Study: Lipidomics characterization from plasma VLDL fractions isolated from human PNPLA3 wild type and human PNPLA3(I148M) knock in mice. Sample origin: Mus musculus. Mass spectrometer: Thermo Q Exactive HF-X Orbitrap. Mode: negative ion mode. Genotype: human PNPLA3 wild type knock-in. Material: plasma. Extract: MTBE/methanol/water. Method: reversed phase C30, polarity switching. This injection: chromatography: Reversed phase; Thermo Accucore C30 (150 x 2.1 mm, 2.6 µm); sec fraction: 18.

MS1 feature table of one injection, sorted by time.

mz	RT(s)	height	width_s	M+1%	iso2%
250.1605	1300	1.1e5	26	-	-
556.8716	1300	8.6e4	13	-	-
598.5489	1300	7.0e4	8	-	-
249.2138	1301	1.3e5	40	-	-
427.1064	1301	8.7e4	21	-	-
514.4546	1301	8.6e4	18	-	-
460.8922	1301	8.3e4	15	-	-
237.0876	1301	5.4e4	9	-	-
492.8563	1301	1.1e5	50	-	-
303.1316	1301	8.4e4	9	-	-
835.8122	1301	7.6e4	10	-	-
595.5682	1301	7.3e4	11	-	-
557.8342	1302	1.0e5	16	-	-
594.9639	1302	9.9e4	52	-	-
713.6205	1302	6.7e4	12	-	-
201.1129	1302	6.2e4	11	-	-
428.9638	1303	1.9e5	18	-	-
274.9766	1303	9.3e4	7	-	-
752.7222	1303	8.8e4	9	-	-
494.8532	1303	6.1e4	11	-	-
262.0751	1304	2.0e5	23	-	-
498.7852	1304	1.6e5	23	-	-
212.9106	1304	1.2e5	10	-	-
249.1176	1304	1.2e5	18	-	-
505.9035	1304	7.8e4	8	-	-
553.5028	1304	7.1e4	8	-	-
239.9498	1304	5.5e4	10	-	-
315.1425	1305	1.0e5	11	-	-
229.1081	1305	8.3e4	11	-	-
485.1614	1305	7.6e4	11	-	-
327.0927	1305	7.2e4	8	-	-
203.0205	1305	6.5e4	5	-	-
649.6512	1307	9.4e4	38	-	-
780.7527	1307	8.4e4	14	-	-
427.1563	1307	8.4e4	7	-	-
542.8551	1307	8.3e4	9	-	-
341.1581	1307	8.1e4	5	-	-
529.4714	1307	8.1e4	22	-	-
331.1129	1308	1.1e5	11	-	-
530.9348	1308	9.1e4	7	-	-
361.1484	1308	8.2e4	12	-	-
440.4190	1308	8.2e4	3	-	-
622.8620	1308	9.6e4	8	-	-
390.8710	1308	8.0e4	11	-	-
623.5992	1309	1.3e5	14	-	-
257.9394	1309	1.2e5	27	-	-
243.0604	1309	1.1e5	22	-	-
608.8466	1309	1.0e5	6	-	-
620.8648	1309	1.0e5	20	-	-
301.5245	1309	7.8e4	10	-	-
584.8409	1309	5.9e4	5	-	-
247.0939	1310	1.1e5	18	-	-
572.8877	1310	1.0e5	15	-	-
315.1035	1310	8.4e4	9	-	-
202.9178	1310	7.9e4	26	-	-
260.9158	1310	6.0e4	8	-	-
471.1468	1311	5.6e4	6	-	-
536.9290	1312	7.3e4	11	-	-
317.9655	1313	9.7e4	11	-	-
372.1268	1313	8.1e4	11	-	-
446.9065	1313	7.4e4	6	-	-
453.1359	1313	5.9e4	7	-	-
375.1643	1314	9.4e4	8	-	-
584.9064	1314	6.1e4	12	-	-
535.9356	1314	6.0e4	6	-	-
586.9036	1315	1.2e5	9	-	-
835.8121	1315	9.2e4	6	-	-
838.9485	1315	1.3e5	29	-	-
570.5166	1315	7.3e4	11	-	-
356.9786	1315	5.2e4	6	-	-
224.9422	1316	1.7e5	23	-	-
542.8554	1316	1.0e5	8	-	-
229.9374	1316	1.0e5	44	-	-
707.6939	1316	8.7e4	9	-	-
752.7218	1317	9.9e4	12	-	-
618.8669	1317	5.9e4	15	-	-
570.8904	1318	1.0e5	60	-	-
719.5871	1318	9.0e4	19	-	-
219.0984	1318	8.0e4	12	-	-
457.1667	1318	7.7e4	8	-	-
301.5276	1318	7.2e4	5	-	-
572.8880	1320	1.0e5	37	-	-
622.6225	1320	7.3e4	13	-	-
315.1425	1321	1.0e5	17	-	-
623.5987	1321	9.6e4	13	-	-
486.4240	1321	7.5e4	9	-	-
626.5798	1321	6.9e4	6	-	-
598.5491	1321	6.6e4	5	-	-
399.9601	1322	9.8e4	14	-	-
863.8448	1322	7.9e4	9	-	-
466.9445	1322	7.0e4	5	-	-
208.0494	1322	6.2e4	5	-	-
572.8222	1323	7.5e4	7	-	-
514.4547	1323	7.3e4	6	-	-
798.6078	1324	1.3e5	37	-	-
403.1585	1324	7.8e4	7	-	-
468.4512	1324	7.5e4	11	-	-
224.9446	1324	1.8e5	9	-	-
231.0486	1324	8.8e4	29	-	-
454.4356	1324	7.9e4	8	-	-
331.1129	1324	7.9e4	9	-	-
249.2190	1325	8.3e4	7	-	-
248.8282	1326	1.0e5	67	-	-
213.0991	1326	8.5e4	41	-	-
249.1497	1327	8.8e4	9	-	-
525.4711	1327	8.6e4	15	-	-
556.8711	1327	8.4e4	11	-	-
713.6211	1327	8.0e4	11	-	-
680.6647	1327	7.1e4	7	-	-
250.9807	1328	1.1e5	30	-	-
315.1034	1328	7.8e4	16	-	-
618.8676	1329	1.1e5	9	-	-
247.9830	1329	8.6e4	6	-	-
485.1627	1329	7.2e4	5	-	-
486.9523	1329	7.1e4	8	-	-
702.5882	1330	1.1e5	21	-	-
691.6982	1330	1.0e5	13	-	-
864.8460	1330	7.9e4	5	-	-
440.4193	1330	7.3e4	7	-	-
471.1475	1330	5.8e4	10	-	-
262.0750	1331	2.2e5	19	-	-
314.1090	1331	1.0e5	19	-	-
557.5036	1331	9.4e4	15	-	-
257.1255	1332	9.8e4	44	-	-
250.1599	1332	9.2e4	13	-	-
212.9878	1332	8.6e4	12	-	-
386.1299	1332	8.3e4	12	-	-
490.8587	1333	8.8e4	5	-	-
608.6078	1333	7.0e4	10	-	-
208.0493	1333	6.5e4	12	-	-
317.0824	1333	1.0e5	22	-	-
584.9062	1333	8.4e4	7	-	-
225.8970	1333	8.1e4	22	-	-
361.1485	1333	7.5e4	16	-	-
669.6296	1333	6.0e4	8	-	-
793.6300	1334	1.5e5	40	-	-
557.8342	1334	1.1e5	24	-	-
269.1401	1334	9.5e4	17	-	-
763.6052	1334	9.3e4	11	-	-
212.9106	1334	9.3e4	12	-	-
705.7141	1334	8.6e4	10	-	-
341.1081	1334	7.7e4	13	-	-
919.9054	1334	7.7e4	11	-	-
325.0340	1334	6.3e4	10	-	-
247.7939	1334	6.1e4	6	-	-
696.6586	1335	1.8e5	21	-	-
224.9421	1335	1.7e5	22	-	-
458.8946	1335	1.1e5	15	-	-
249.2139	1335	9.8e4	12	-	-
247.0940	1335	9.3e4	23	-	-
556.8714	1336	1.2e5	8	-	-
588.8356	1336	1.1e5	58	-	-
329.1583	1336	8.9e4	6	-	-
301.5255	1336	7.4e4	13	-	-
292.0903	1337	1.2e5	63	-	-
737.5820	1337	1.2e5	13	-	-
710.6508	1337	1.0e5	15	-	-
262.9894	1337	9.9e4	23	-	-
891.8747	1337	9.5e4	28	-	-
506.8726	1337	8.4e4	6	-	-
623.5989	1337	8.2e4	6	-	-
494.8528	1337	7.8e4	11	-	-
385.1345	1337	7.4e4	10	-	-
333.9386	1337	7.0e4	13	-	-
402.9851	1337	6.0e4	6	-	-
486.4228	1338	8.8e4	13	-	-
597.5458	1339	1.7e5	15	-	-
542.4862	1339	1.1e5	26	-	-
230.0414	1339	9.7e4	20	-	-
570.5172	1340	9.2e4	18	-	-
342.0534	1340	9.1e4	20	-	-
522.9112	1340	8.7e4	29	-	-
456.8977	1340	8.5e4	21	-	-
542.8551	1340	8.4e4	18	-	-
864.8459	1340	7.8e4	8	-	-
595.5686	1340	7.0e4	7	-	-
458.8947	1342	1.2e5	15	-	-
702.5878	1342	7.7e4	9	-	-
348.8699	1343	1.3e5	9	-	-
231.0486	1343	1.1e5	22	-	-
239.1293	1343	8.5e4	9	-	-
426.9510	1343	1.1e5	85	-	-
539.5055	1343	1.0e5	32	-	-
506.8725	1343	7.0e4	4	-	-
403.1584	1343	6.9e4	5	-	-
346.8721	1344	1.6e5	12	-	-
300.9761	1345	1.3e5	68	-	-
426.9853	1345	1.1e5	54	-	-
836.8159	1345	7.9e4	23	-	-
213.0991	1345	7.7e4	17	-	-
492.8561	1346	8.8e4	6	-	-
544.9674	1346	8.1e4	18	-	-
574.8198	1346	6.7e4	4	-	-
236.1056	1348	1.2e5	75	-	-
362.8760	1348	1.1e5	23	-	-
752.7210	1348	1.1e5	37	-	-
297.1532	1348	9.8e4	6	-	-
229.9375	1348	8.0e4	7	-	-
212.9106	1349	1.4e5	14	-	-
344.0909	1349	1.2e5	66	-	-
838.9483	1349	1.0e5	14	-	-
317.9656	1349	9.1e4	23	-	-
301.5260	1349	8.5e4	12	-	-
525.4712	1350	1.2e5	18	-	-
333.9385	1350	8.3e4	10	-	-
262.0752	1350	1.7e5	22	-	-
835.8131	1350	1.2e5	16	-	-
446.9063	1351	8.4e4	7	-	-
514.9216	1352	1.5e5	43	-	-
294.1794	1352	1.1e5	27	-	-
466.9447	1353	1.1e5	36	-	-
468.4509	1353	1.0e5	17	-	-
691.6986	1353	8.6e4	10	-	-
807.7807	1354	1.3e5	61	-	-
623.5997	1354	9.5e4	7	-	-
383.1188	1354	6.6e4	5	-	-
230.0413	1355	8.6e4	5	-	-
892.8768	1356	8.9e4	7	-	-
737.5818	1356	8.4e4	7	-	-
808.7848	1357	9.9e4	11	-	-
249.2189	1357	9.5e4	5	-	-
202.9178	1357	8.2e4	9	-	-
779.7497	1358	1.7e5	31	-	-
653.6086	1358	1.3e5	41	-	-
681.6402	1358	9.0e4	9	-	-
501.4405	1358	5.8e4	6	-	-
724.6899	1359	1.6e5	12	-	-
257.9394	1359	9.6e4	6	-	-
243.0603	1359	8.5e4	4	-	-
814.6020	1360	1.6e5	43	-	-
863.8431	1361	1.4e5	22	-	-
269.1401	1361	1.0e5	11	-	-
508.8942	1361	9.5e4	11	-	-
586.8378	1362	1.4e5	37	-	-
365.1351	1362	1.2e5	12	-	-
248.8272	1362	1.0e5	27	-	-
346.8723	1362	1.0e5	6	-	-
542.8555	1362	7.8e4	8	-	-
311.1691	1363	1.8e5	26	-	-
762.6023	1363	1.5e5	91	-	-
458.8950	1363	1.4e5	14	-	-
221.1542	1363	1.1e5	8	-	-
212.9107	1363	9.1e4	8	-	-
341.1583	1363	8.7e4	13	-	-
707.6935	1364	2.2e5	11	-	-
649.6515	1364	2.1e5	11	-	-
743.5963	1364	2.1e5	9	-	-
301.1154	1364	2.0e5	13	-	-
551.5418	1364	2.0e5	8	-	-
651.6310	1364	2.0e5	11	-	-
397.3690	1364	1.9e5	11	-	-
579.5729	1364	1.9e5	9	-	-
735.7244	1364	1.9e5	12	-	-
607.6045	1364	1.6e5	11	-	-
218.0780	1364	1.5e5	47	-	-
294.9529	1364	1.4e5	15	-	-
680.6655	1364	1.4e5	8	-	-
266.0749	1364	1.4e5	10	-	-
510.4977	1364	1.3e5	10	-	-
492.8561	1364	1.0e5	19	-	-
791.7871	1364	9.8e4	9	-	-
246.1210	1364	8.9e4	17	-	-
239.0734	1364	8.6e4	5	-	-
635.6357	1365	2.0e5	10	-	-
537.5260	1365	2.0e5	12	-	-
208.0492	1365	1.8e5	9	-	-
308.9164	1365	1.7e5	8	-	-
736.5861	1365	1.6e5	16	-	-
329.1585	1365	1.5e5	9	-	-
278.1108	1365	1.5e5	15	-	-
525.4711	1365	1.5e5	17	-	-
705.7146	1365	1.4e5	18	-	-
595.5686	1365	1.4e5	10	-	-
331.1128	1365	1.4e5	18	-	-
489.9301	1365	1.3e5	10	-	-
435.8945	1365	1.3e5	9	-	-
293.1026	1365	1.2e5	11	-	-
440.4198	1365	1.2e5	10	-	-
304.1265	1365	1.2e5	13	-	-
262.1238	1365	1.2e5	32	-	-
384.9490	1365	1.2e5	23	-	-
1011.8707	1365	1.2e5	8	-	-
296.8904	1365	1.1e5	4	-	-
400.1090	1365	1.1e5	11	-	-
646.8568	1365	1.1e5	7	-	-
507.8769	1365	1.0e5	5	-	-
556.8714	1365	1.0e5	18	-	-
719.5873	1365	9.6e4	15	-	-
346.9977	1366	2.2e5	7	-	-
343.9259	1366	2.1e5	6	-	-
399.9601	1366	2.1e5	8	-	-
325.1847	1366	2.0e5	8	-	-
314.1088	1366	2.0e5	10	-	-
679.6619	1366	1.9e5	11	-	-
621.6205	1366	1.8e5	16	-	-
401.9258	1366	1.7e5	8	-	-
470.9726	1366	1.5e5	8	-	-
446.9063	1366	1.4e5	11	-	-
291.0870	1366	1.3e5	5	-	-
294.1794	1366	1.3e5	32	-	-
255.1098	1366	1.1e5	11	-	-
562.9432	1366	9.2e4	8	-	-
548.8826	1366	7.8e4	30	-	-
333.9385	1367	2.1e5	7	-	-
539.5056	1367	2.1e5	8	-	-
264.9345	1367	2.1e5	10	-	-
321.9441	1367	2.1e5	5	-	-
396.8916	1367	2.0e5	6	-	-
402.9850	1367	2.0e5	8	-	-
421.9425	1367	1.9e5	6	-	-
300.0817	1367	1.9e5	9	-	-
511.4738	1367	1.8e5	14	-	-
656.8863	1367	1.8e5	13	-	-
367.9069	1367	1.7e5	15	-	-
439.8891	1367	1.5e5	8	-	-
578.8695	1367	1.5e5	12	-	-
400.9096	1367	1.5e5	8	-	-
253.0890	1367	1.5e5	18	-	-
733.7455	1367	1.4e5	8	-	-
536.8852	1367	1.4e5	9	-	-
265.9508	1367	1.4e5	5	-	-
301.0766	1367	1.4e5	6	-	-
385.1347	1367	1.3e5	17	-	-
334.9977	1367	1.2e5	6	-	-
384.0837	1367	1.2e5	17	-	-
427.1565	1367	1.2e5	7	-	-
244.1067	1367	1.1e5	174	-	-
468.8972	1367	1.1e5	6	-	-
761.7767	1367	1.1e5	6	-	-
399.1500	1367	9.4e4	9	-	-
300.1316	1367	9.3e4	11	-	-
258.1213	1367	9.2e4	12	-	-
608.6072	1367	9.1e4	8	-	-
677.6830	1368	2.1e5	8	54	-
691.6985	1368	1.5e5	9	-	-
469.9137	1368	1.5e5	5	-	-
535.9350	1368	1.5e5	9	-	-
273.1206	1368	1.4e5	103	-	-
623.5993	1368	1.3e5	10	-	-
650.6549	1368	1.3e5	4	-	-
522.9118	1368	1.2e5	9	-	-
262.9895	1368	1.2e5	20	-	-
372.1267	1368	1.1e5	9	-	-
724.8730	1368	1.1e5	8	-	-
257.1257	1368	9.4e4	13	-	-
557.9178	1368	9.2e4	9	-	-
225.8969	1368	9.2e4	13	-	-
323.0363	1368	8.8e4	9	-	-
593.5889	1368	1.9e5	13	-	-
455.4112	1368	1.8e5	51	-	-
292.0902	1368	1.8e5	16	-	-
567.5372	1368	1.6e5	10	-	-
710.6502	1368	1.5e5	12	-	-
386.1298	1368	1.4e5	15	-	-
383.3532	1368	1.3e5	11	-	-
361.1484	1368	1.2e5	10	-	-
364.8781	1368	1.1e5	8	-	-
257.9393	1368	1.1e5	5	-	-
274.9767	1368	7.5e4	9	-	-
457.3892	1369	2.2e5	11	-	-
230.0976	1369	1.5e5	24	-	-
852.9645	1369	1.5e5	65	-	-
521.9143	1369	1.4e5	11	-	-
264.0953	1369	1.1e5	11	-	-
553.5027	1369	1.1e5	13	-	-
300.9761	1369	8.8e4	13	-	-
500.7859	1370	1.2e5	5	-	-
737.5823	1370	9.1e4	9	-	-
508.8941	1370	6.9e4	9	-	-
483.4427	1371	1.8e5	31	-	-
752.7214	1371	1.6e5	43	-	-
371.1689	1371	9.7e4	11	-	-
456.8981	1371	9.2e4	33	-	-
779.7498	1372	1.9e5	7	-	-
249.1498	1372	1.3e5	62	-	-
919.9053	1372	1.3e5	8	-	-
835.8122	1372	1.2e5	27	-	-
598.5488	1373	9.9e4	21	-	-
237.0878	1373	7.6e4	12	-	-
780.7531	1375	8.1e4	22	-	-
239.1292	1375	8.1e4	19	-	-
243.0603	1375	1.1e5	8	-	-
317.9658	1375	1.1e5	5	-	-
247.0940	1375	7.8e4	12	-	-
248.7300	1376	1.6e5	29	-	-
514.4545	1376	1.4e5	19	-	-
891.8756	1376	1.2e5	10	-	-
606.8482	1376	6.8e4	9	-	-
529.4715	1377	9.9e4	12	-	-
737.7031	1379	7.5e4	8	-	-
300.1315	1379	6.1e4	7	-	-
507.8766	1379	6.0e4	7	-	-
557.5019	1381	1.0e5	22	-	-
641.5981	1381	6.9e4	13	-	-
504.8778	1381	6.4e4	6	-	-
231.0486	1382	1.0e5	23	-	-
229.1079	1382	7.2e4	15	-	-
510.4980	1382	6.7e4	7	-	-
594.9634	1383	1.1e5	10	-	-
387.1639	1383	8.0e4	4	-	-
